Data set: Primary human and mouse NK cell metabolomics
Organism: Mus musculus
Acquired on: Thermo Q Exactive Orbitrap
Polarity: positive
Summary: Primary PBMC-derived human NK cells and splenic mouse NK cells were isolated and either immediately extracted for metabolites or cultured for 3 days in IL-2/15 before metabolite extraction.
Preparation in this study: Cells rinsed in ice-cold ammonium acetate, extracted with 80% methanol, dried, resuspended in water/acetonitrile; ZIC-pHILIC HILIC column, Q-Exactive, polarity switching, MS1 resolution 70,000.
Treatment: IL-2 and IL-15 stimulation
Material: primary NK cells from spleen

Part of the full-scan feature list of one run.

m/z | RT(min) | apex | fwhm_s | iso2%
378.901 | 22.07 | 2.3e3 | 15 | -
351.937 | 22.07 | 1.9e3 | 37 | -
132.066 | 22.07 | 1.8e3 | 34 | -
244.191 | 22.07 | 1.7e3 | 29 | -
177.128 | 22.11 | 1.9e3 | 22 | -
215.103 | 22.11 | 1.9e3 | 14 | -
229.107 | 22.11 | 1.9e3 | 29 | -
99.081 | 22.11 | 1.9e3 | 36 | -
155.118 | 22.11 | 1.9e3 | 29 | -
142.052 | 22.11 | 1.8e3 | 26 | -
297.960 | 22.11 | 1.7e3 | 19 | -
140.021 | 22.11 | 1.5e3 | 12 | -
182.024 | 22.15 | 7.9e3 | 573 | -
80.021 | 22.15 | 2.4e3 | 56 | -
238.180 | 22.15 | 2.1e3 | 78 | -
186.120 | 22.15 | 1.7e3 | 12 | -
159.065 | 22.15 | 1.5e3 | 24 | -
93.070 | 22.15 | 1.4e3 | 26 | -
196.097 | 22.15 | 1.4e3 | 27 | -
155.990 | 22.18 | 4.3e3 | 170 | -
203.128 | 22.18 | 1.9e3 | 74 | -
183.098 | 22.18 | 1.8e3 | 56 | -
316.175 | 22.18 | 1.8e3 | 16 | -
237.196 | 22.18 | 1.6e3 | 10 | -
157.097 | 22.18 | 1.5e3 | 22 | -
280.984 | 22.18 | 1.3e3 | 24 | -
212.087 | 22.23 | 1.1e4 | 21 | -
174.001 | 22.23 | 9.0e3 | 230 | -
157.029 | 22.23 | 3.4e3 | 66 | -
137.984 | 22.23 | 1.9e3 | 19 | -
300.202 | 22.23 | 1.8e3 | 26 | -
128.082 | 22.27 | 2.3e3 | 43 | -
229.155 | 22.27 | 2.0e3 | 20 | -
225.185 | 22.27 | 1.9e3 | 27 | -
120.024 | 22.31 | 1.0e4 | 217 | -
80.025 | 22.31 | 4.0e3 | 441 | -
96.024 | 22.31 | 3.6e3 | 103 | -
223.980 | 22.31 | 2.0e3 | 61 | -
120.043 | 22.35 | 2.3e3 | 49 | -
236.150 | 22.35 | 2.0e3 | 20 | -
147.102 | 22.35 | 2.0e3 | 61 | -
216.196 | 22.35 | 1.8e3 | 16 | -
364.233 | 22.35 | 1.8e3 | 27 | -
91.055 | 22.35 | 1.6e3 | 41 | -
144.081 | 22.35 | 1.5e3 | 22 | -
262.144 | 22.35 | 1.4e3 | 44 | -
143.049 | 22.39 | 2.4e3 | 81 | -
162.046 | 22.39 | 1.7e3 | 34 | -
220.154 | 22.39 | 1.7e3 | 20 | -
232.118 | 22.39 | 1.6e3 | 30 | -
170.089 | 22.39 | 1.4e3 | 22 | -
82.053 | 22.39 | 1.2e3 | 27 | -
179.143 | 22.42 | 1.9e3 | 24 | -
273.133 | 22.42 | 1.7e3 | 39 | -
164.025 | 22.42 | 1.7e3 | 20 | -
131.118 | 22.42 | 1.2e3 | 29 | -
192.123 | 22.46 | 1.7e3 | 39 | -
155.118 | 22.46 | 1.7e3 | 17 | -
168.044 | 22.51 | 1.9e3 | 39 | -
332.207 | 22.51 | 1.9e3 | 20 | -
113.096 | 22.51 | 1.8e3 | 39 | -
132.066 | 22.51 | 1.6e3 | 27 | -
95.040 | 22.55 | 9.8e3 | 232 | -
179.990 | 22.55 | 3.6e3 | 215 | -
194.175 | 22.55 | 2.4e3 | 35 | -
128.071 | 22.55 | 2.2e3 | 54 | -
175.097 | 22.55 | 1.9e3 | 31 | -
177.127 | 22.55 | 1.8e3 | 23 | -
278.196 | 22.55 | 1.5e3 | 20 | -
236.165 | 22.55 | 1.5e3 | 22 | -
240.159 | 22.55 | 1.3e3 | 17 | -
257.968 | 22.55 | 1.3e3 | 25 | -
243.159 | 22.60 | 1.8e3 | 29 | -
161.050 | 22.64 | 3.4e3 | 247 | -
200.173 | 22.64 | 1.7e3 | 58 | -
105.066 | 22.64 | 1.6e3 | 15 | -
131.071 | 22.64 | 1.5e3 | 27 | -
134.097 | 22.64 | 1.4e3 | 17 | -
121.019 | 22.68 | 4.5e3 | 85 | -
108.074 | 22.68 | 1.9e3 | 51 | -
331.173 | 22.68 | 1.4e3 | 14 | -
158.097 | 22.72 | 1.8e3 | 24 | -
195.113 | 22.72 | 1.5e3 | 19 | -
163.123 | 22.72 | 1.5e3 | 27 | -
157.134 | 22.72 | 1.4e3 | 37 | -
462.146 | 22.76 | 2.3e3 | 59 | -
200.165 | 22.76 | 1.4e3 | 19 | -
374.904 | 22.76 | 1.4e3 | 22 | -
170.126 | 22.80 | 2.0e3 | 17 | -
378.901 | 22.80 | 1.8e3 | 35 | -
273.960 | 22.80 | 1.6e3 | 19 | -
159.065 | 22.80 | 1.4e3 | 24 | -
140.997 | 22.83 | 2.7e3 | 79 | -
190.090 | 22.83 | 1.0e3 | 20 | -
212.081 | 22.87 | 2.9e3 | 20 | -
219.983 | 22.87 | 1.4e3 | 27 | -
272.149 | 22.92 | 1.7e3 | 22 | -
351.937 | 22.96 | 1.7e3 | 17 | -
269.005 | 22.96 | 1.7e3 | 20 | -
229.107 | 22.96 | 9.3e2 | 20 | -
256.059 | 23.00 | 2.1e3 | 44 | -
137.984 | 23.00 | 1.6e3 | 19 | -
81.018 | 23.09 | 8.3e3 | 316 | -
215.094 | 23.12 | 8.3e3 | 33 | -
300.264 | 23.17 | 1.5e4 | 9 | -
328.202 | 23.17 | 1.5e4 | 16 | -
342.218 | 23.17 | 1.4e4 | 16 | -
123.117 | 23.17 | 1.4e4 | 33 | -
272.258 | 23.17 | 1.3e4 | 16 | -
212.085 | 23.17 | 1.2e4 | 41 | -
253.180 | 23.17 | 1.1e4 | 19 | -
267.232 | 23.17 | 9.8e3 | 12 | -
151.148 | 23.17 | 9.6e3 | 16 | -
353.207 | 23.17 | 8.5e3 | 19 | -
241.180 | 23.17 | 8.1e3 | 19 | -
97.065 | 23.17 | 8.1e3 | 24 | -
314.305 | 23.17 | 7.6e3 | 9 | -
191.180 | 23.17 | 7.6e3 | 14 | -
223.144 | 23.17 | 7.5e3 | 19 | -
316.212 | 23.17 | 7.3e3 | 11 | -
246.243 | 23.17 | 7.2e3 | 30 | -
358.212 | 23.17 | 7.2e3 | 23 | -
320.207 | 23.17 | 7.1e3 | 16 | -
332.207 | 23.17 | 6.9e3 | 14 | -
269.175 | 23.17 | 6.8e3 | 23 | -
165.022 | 23.17 | 6.7e3 | 21 | -
240.159 | 23.17 | 6.5e3 | 25 | -
276.180 | 23.17 | 5.3e3 | 30 | -
207.174 | 23.17 | 5.0e3 | 21 | -
209.117 | 23.17 | 4.9e3 | 12 | -
161.096 | 23.17 | 4.5e3 | 35 | -
285.169 | 23.17 | 4.3e3 | 14 | -
107.086 | 23.17 | 4.0e3 | 14 | -
213.185 | 23.20 | 1.6e4 | 19 | -
212.165 | 23.20 | 1.5e4 | 21 | -
257.165 | 23.20 | 1.5e4 | 21 | -
192.138 | 23.20 | 1.5e4 | 21 | -
243.149 | 23.20 | 1.5e4 | 17 | -
206.154 | 23.20 | 1.4e4 | 16 | -
237.149 | 23.20 | 1.4e4 | 16 | -
223.096 | 23.20 | 1.4e4 | 16 | -
183.138 | 23.20 | 1.4e4 | 19 | -
225.185 | 23.20 | 1.4e4 | 16 | -
270.170 | 23.20 | 1.4e4 | 19 | -
227.175 | 23.20 | 1.3e4 | 12 | -
255.159 | 23.20 | 1.3e4 | 19 | -
125.096 | 23.20 | 1.3e4 | 16 | -
277.155 | 23.20 | 1.3e4 | 16 | -
228.160 | 23.20 | 1.2e4 | 28 | -
167.143 | 23.20 | 1.2e4 | 16 | -
378.212 | 23.20 | 1.2e4 | 14 | -
244.202 | 23.20 | 1.2e4 | 14 | -
177.055 | 23.20 | 1.2e4 | 16 | -
197.190 | 23.20 | 1.1e4 | 9 | -
275.175 | 23.20 | 1.1e4 | 14 | -
246.170 | 23.20 | 1.1e4 | 28 | -
222.149 | 23.20 | 1.0e4 | 16 | -
211.206 | 23.20 | 1.0e4 | 12 | -
121.102 | 23.20 | 9.5e3 | 19 | -
223.169 | 23.20 | 9.3e3 | 14 | -
258.206 | 23.20 | 9.1e3 | 16 | -
221.154 | 23.20 | 9.1e3 | 14 | -
199.133 | 23.20 | 9.0e3 | 24 | -
272.186 | 23.20 | 9.0e3 | 19 | -
258.170 | 23.20 | 9.0e3 | 16 | -
241.191 | 23.20 | 8.7e3 | 16 | -
214.180 | 23.20 | 8.4e3 | 21 | -
211.169 | 23.20 | 8.3e3 | 23 | -
129.091 | 23.20 | 8.2e3 | 268 | -
109.102 | 23.20 | 8.1e3 | 19 | -
255.232 | 23.20 | 8.1e3 | 16 | -
183.174 | 23.20 | 8.1e3 | 14 | -
127.112 | 23.20 | 7.7e3 | 21 | -
295.190 | 23.20 | 7.7e3 | 16 | -
209.154 | 23.20 | 7.7e3 | 19 | -
253.143 | 23.20 | 7.6e3 | 16 | -
149.133 | 23.20 | 7.4e3 | 21 | -
195.102 | 23.20 | 7.3e3 | 21 | -
169.159 | 23.20 | 7.3e3 | 16 | -
223.133 | 23.20 | 7.1e3 | 28 | -
271.154 | 23.20 | 7.0e3 | 19 | -
274.201 | 23.20 | 6.8e3 | 14 | -
308.186 | 23.20 | 6.7e3 | 16 | -
99.081 | 23.20 | 6.5e3 | 21 | -
177.128 | 23.20 | 6.5e3 | 19 | -
311.269 | 23.20 | 6.3e3 | 16 | -
316.175 | 23.20 | 6.2e3 | 11 | -
253.191 | 23.20 | 5.9e3 | 12 | -
200.165 | 23.20 | 5.7e3 | 23 | -
304.212 | 23.20 | 5.6e3 | 11 | -
242.211 | 23.20 | 5.6e3 | 17 | -
262.238 | 23.20 | 5.5e3 | 14 | -
264.181 | 23.20 | 5.3e3 | 16 | -
227.212 | 23.20 | 5.2e3 | 28 | -
133.101 | 23.20 | 5.2e3 | 11 | -
95.086 | 23.20 | 5.1e3 | 19 | -
220.133 | 23.20 | 5.0e3 | 28 | -
256.191 | 23.20 | 5.0e3 | 16 | -
344.207 | 23.20 | 4.9e3 | 14 | -
278.175 | 23.20 | 4.8e3 | 11 | -
227.164 | 23.20 | 4.8e3 | 17 | -
141.127 | 23.20 | 4.6e3 | 14 | -
244.191 | 23.20 | 4.5e3 | 14 | -
370.233 | 23.20 | 4.5e3 | 43 | -
111.117 | 23.20 | 4.3e3 | 26 | -
464.373 | 23.20 | 4.2e3 | 9 | -
297.206 | 23.20 | 4.1e3 | 11 | -
330.210 | 23.20 | 3.7e3 | 9 | -
96.048 | 23.20 | 3.6e3 | 24 | -
197.154 | 23.24 | 1.6e4 | 14 | -
235.180 | 23.24 | 1.3e4 | 12 | -
179.107 | 23.24 | 1.3e4 | 16 | -
197.117 | 23.24 | 1.3e4 | 16 | -
290.196 | 23.24 | 1.2e4 | 16 | -
167.070 | 23.24 | 1.1e4 | 17 | -
140.107 | 23.24 | 1.1e4 | 26 | -
143.107 | 23.24 | 1.1e4 | 256 | -
258.243 | 23.24 | 1.0e4 | 17 | -
115.076 | 23.24 | 9.9e3 | 28 | -
165.128 | 23.24 | 9.3e3 | 19 | -
111.081 | 23.24 | 8.1e3 | 23 | -
346.222 | 23.24 | 8.1e3 | 14 | -
157.122 | 23.24 | 8.0e3 | 26 | -
210.149 | 23.24 | 7.7e3 | 19 | -
224.165 | 23.24 | 7.2e3 | 26 | -
241.216 | 23.24 | 7.0e3 | 16 | -
220.170 | 23.24 | 6.9e3 | 12 | -
216.196 | 23.24 | 6.6e3 | 14 | -
135.117 | 23.24 | 6.6e3 | 23 | -
294.206 | 23.24 | 6.4e3 | 11 | -
135.077 | 23.24 | 6.3e3 | 33 | -
300.253 | 23.24 | 6.2e3 | 14 | -
163.112 | 23.24 | 6.0e3 | 26 | -
271.190 | 23.24 | 5.8e3 | 28 | -
331.202 | 23.24 | 5.8e3 | 23 | -
276.217 | 23.24 | 5.7e3 | 17 | -
153.128 | 23.24 | 5.5e3 | 19 | -
405.200 | 23.24 | 5.4e3 | 19 | -
286.165 | 23.24 | 5.2e3 | 14 | -
174.149 | 23.24 | 5.1e3 | 33 | -
318.191 | 23.24 | 4.8e3 | 28 | -
232.154 | 23.24 | 4.4e3 | 43 | -
259.191 | 23.24 | 3.8e3 | 11 | -
134.097 | 23.28 | 1.4e4 | 21 | -
261.160 | 23.28 | 1.3e4 | 14 | -
216.159 | 23.28 | 1.2e4 | 19 | -
358.201 | 23.28 | 1.1e4 | 14 | -
184.133 | 23.28 | 1.1e4 | 25 | -
212.087 | 23.28 | 1.1e4 | 21 | -
226.144 | 23.28 | 1.0e4 | 21 | -
166.123 | 23.28 | 1.0e4 | 17 | -
236.165 | 23.28 | 9.2e3 | 19 | -
244.154 | 23.28 | 8.8e3 | 25 | -
226.180 | 23.28 | 8.5e3 | 19 | -
255.196 | 23.28 | 8.4e3 | 19 | -
173.165 | 23.28 | 8.2e3 | 16 | -
282.279 | 23.28 | 8.1e3 | 9 | -
171.121 | 23.28 | 7.8e3 | 25 | -
215.128 | 23.28 | 7.7e3 | 24 | -
204.139 | 23.28 | 7.6e3 | 17 | -
165.091 | 23.28 | 7.4e3 | 21 | -
232.170 | 23.28 | 7.2e3 | 16 | -
194.154 | 23.28 | 7.1e3 | 26 | -
200.201 | 23.28 | 6.8e3 | 9 | -
137.133 | 23.28 | 6.6e3 | 25 | -
91.055 | 23.28 | 6.1e3 | 12 | -
208.133 | 23.28 | 6.0e3 | 21 | -
179.143 | 23.28 | 5.9e3 | 24 | -
85.077 | 23.28 | 5.2e3 | 14 | -
198.185 | 23.28 | 5.1e3 | 9 | -
225.149 | 23.28 | 5.1e3 | 28 | -
153.102 | 23.28 | 4.7e3 | 21 | -
242.175 | 23.28 | 4.6e3 | 19 | -
302.196 | 23.28 | 4.1e3 | 19 | -
118.123 | 23.28 | 4.1e3 | 60 | -
80.050 | 23.28 | 3.8e3 | 166 | -
151.076 | 23.28 | 3.3e3 | 26 | -
172.170 | 23.32 | 1.4e4 | 16 | -
247.180 | 23.32 | 1.4e4 | 12 | -
72.082 | 23.32 | 1.2e4 | 16 | -
136.076 | 23.32 | 1.0e4 | 21 | -
224.201 | 23.32 | 1.0e4 | 16 | -
249.196 | 23.32 | 9.3e3 | 12 | -
222.185 | 23.32 | 9.1e3 | 19 | -
142.123 | 23.32 | 8.2e3 | 24 | -
181.134 | 23.32 | 7.7e3 | 21 | -
355.368 | 23.32 | 6.9e3 | 19 | -
178.086 | 23.32 | 6.8e3 | 12 | -
179.118 | 23.32 | 6.3e3 | 19 | -
186.185 | 23.32 | 6.2e3 | 19 | -
326.280 | 23.32 | 6.1e3 | 14 | -
125.060 | 23.32 | 5.8e3 | 33 | -
237.185 | 23.32 | 5.7e3 | 33 | -
256.263 | 23.32 | 5.0e3 | 12 | -
224.186 | 23.32 | 4.6e3 | 19 | -
311.185 | 23.32 | 4.5e3 | 16 | -
158.165 | 23.32 | 4.2e3 | 38 | -
235.081 | 23.32 | 3.5e3 | 51 | -
236.074 | 23.36 | 1.5e4 | 14 | -
163.087 | 23.36 | 1.3e4 | 16 | -
184.181 | 23.36 | 1.3e4 | 43 | -
176.107 | 23.36 | 1.1e4 | 16 | -
156.138 | 23.36 | 1.1e4 | 21 | -
155.118 | 23.36 | 8.8e3 | 23 | -
168.102 | 23.36 | 8.2e3 | 25 | -
167.154 | 23.36 | 7.8e3 | 35 | -
219.048 | 23.36 | 7.4e3 | 21 | -
176.144 | 23.36 | 7.2e3 | 11 | -
161.107 | 23.36 | 6.8e3 | 14 | -
413.266 | 23.36 | 6.8e3 | 24 | -
225.196 | 23.36 | 6.6e3 | 19 | -
108.081 | 23.36 | 6.2e3 | 30 | -
162.092 | 23.36 | 6.2e3 | 17 | -
98.097 | 23.36 | 6.0e3 | 33 | -
122.072 | 23.36 | 5.6e3 | 19 | -
211.144 | 23.36 | 5.4e3 | 21 | -
235.137 | 23.36 | 5.2e3 | 36 | -
148.112 | 23.36 | 4.9e3 | 19 | -
81.071 | 23.36 | 4.5e3 | 21 | -
123.094 | 23.40 | 1.4e4 | 12 | -
122.091 | 23.40 | 1.1e4 | 16 | -
79.055 | 23.40 | 1.0e4 | 9 | -
120.081 | 23.40 | 1.0e4 | 14 | -
212.212 | 23.40 | 1.0e4 | 68 | -
157.134 | 23.40 | 9.4e3 | 19 | -
708.512 | 23.40 | 7.7e3 | 19 | -
106.066 | 23.40 | 7.1e3 | 11 | -
245.201 | 23.40 | 6.8e3 | 14 | -
154.086 | 23.40 | 6.4e3 | 25 | -
181.170 | 23.40 | 6.1e3 | 11 | -
128.107 | 23.40 | 5.7e3 | 33 | -
107.073 | 23.40 | 5.5e3 | 9 | -
146.118 | 23.40 | 4.4e3 | 60 | -
209.129 | 23.40 | 3.9e3 | 28 | -
162.103 | 23.40 | 3.9e3 | 24 | -
140.071 | 23.40 | 2.7e3 | 22 | -
122.082 | 23.43 | 6.2e3 | 70 | -
663.453 | 23.43 | 5.8e3 | 19 | -
232.191 | 23.43 | 5.2e3 | 26 | -
151.123 | 23.43 | 4.9e3 | 21 | -
148.076 | 23.43 | 4.4e3 | 9 | -
129.103 | 23.43 | 3.5e3 | 41 | -
274.274 | 23.47 | 7.5e3 | 17 | -
125.108 | 23.47 | 6.0e3 | 29 | -
172.112 | 23.47 | 4.5e3 | 12 | -
538.163 | 23.47 | 3.2e3 | 39 | -
158.097 | 23.51 | 6.9e3 | 14 | -
186.128 | 23.51 | 6.0e3 | 10 | -
160.133 | 23.51 | 3.3e3 | 51 | -
240.123 | 23.51 | 2.6e3 | 39 | -
182.165 | 23.56 | 9.9e3 | 51 | -
144.081 | 23.56 | 7.5e3 | 19 | -
218.212 | 23.56 | 6.8e3 | 19 | -
190.108 | 23.56 | 3.1e3 | 37 | -
193.144 | 23.60 | 3.6e3 | 17 | -
204.160 | 23.60 | 2.7e3 | 34 | -
209.117 | 23.60 | 2.4e3 | 32 | -
184.170 | 23.64 | 6.8e3 | 41 | -
109.076 | 23.64 | 4.0e3 | 39 | -
227.164 | 23.68 | 2.8e3 | 44 | -
232.170 | 23.68 | 2.3e3 | 19 | -
130.065 | 23.72 | 4.4e3 | 78 | -
91.055 | 23.72 | 2.7e3 | 17 | -
102.055 | 23.72 | 2.4e3 | 17 | -
647.458 | 23.76 | 2.8e3 | 17 | -
120.048 | 23.76 | 2.5e3 | 29 | -
214.108 | 23.76 | 2.3e3 | 17 | -
313.285 | 23.80 | 3.6e3 | 22 | -
212.105 | 23.84 | 5.5e3 | 44 | -
153.074 | 23.84 | 2.5e3 | 27 | -
207.186 | 23.88 | 5.1e3 | 17 | -
229.155 | 23.88 | 3.1e3 | 27 | -
147.102 | 23.88 | 2.8e3 | 56 | -
269.175 | 23.92 | 3.7e3 | 48 | -
328.296 | 23.92 | 3.4e3 | 29 | -
258.206 | 23.92 | 2.8e3 | 14 | -
344.197 | 23.92 | 2.5e3 | 22 | -
236.113 | 23.92 | 2.2e3 | 19 | -
150.113 | 23.96 | 2.9e3 | 85 | -
216.196 | 24.00 | 3.0e3 | 27 | -
290.269 | 24.00 | 2.7e3 | 65 | -
163.076 | 24.04 | 3.3e3 | 138 | -
106.087 | 24.04 | 3.1e3 | 107 | -
187.133 | 24.04 | 3.0e3 | 54 | -
408.368 | 24.04 | 2.5e3 | 15 | -
275.175 | 24.09 | 3.1e3 | 29 | -
304.212 | 24.09 | 2.7e3 | 39 | -
184.097 | 24.09 | 2.6e3 | 22 | -
141.984 | 24.12 | 3.7e3 | 87 | -
388.342 | 24.12 | 2.8e3 | 44 | -
208.016 | 24.21 | 3.9e3 | 87 | -
208.134 | 24.21 | 2.4e3 | 32 | -
157.989 | 24.21 | 2.4e3 | 20 | -
241.216 | 24.21 | 2.1e3 | 34 | -
149.133 | 24.29 | 3.4e3 | 113 | -
469.392 | 24.29 | 2.9e3 | 48 | -
232.154 | 24.29 | 2.8e3 | 53 | -
306.191 | 24.29 | 2.4e3 | 20 | -
207.018 | 24.33 | 4.7e3 | 133 | -
276.180 | 24.33 | 2.9e3 | 51 | -
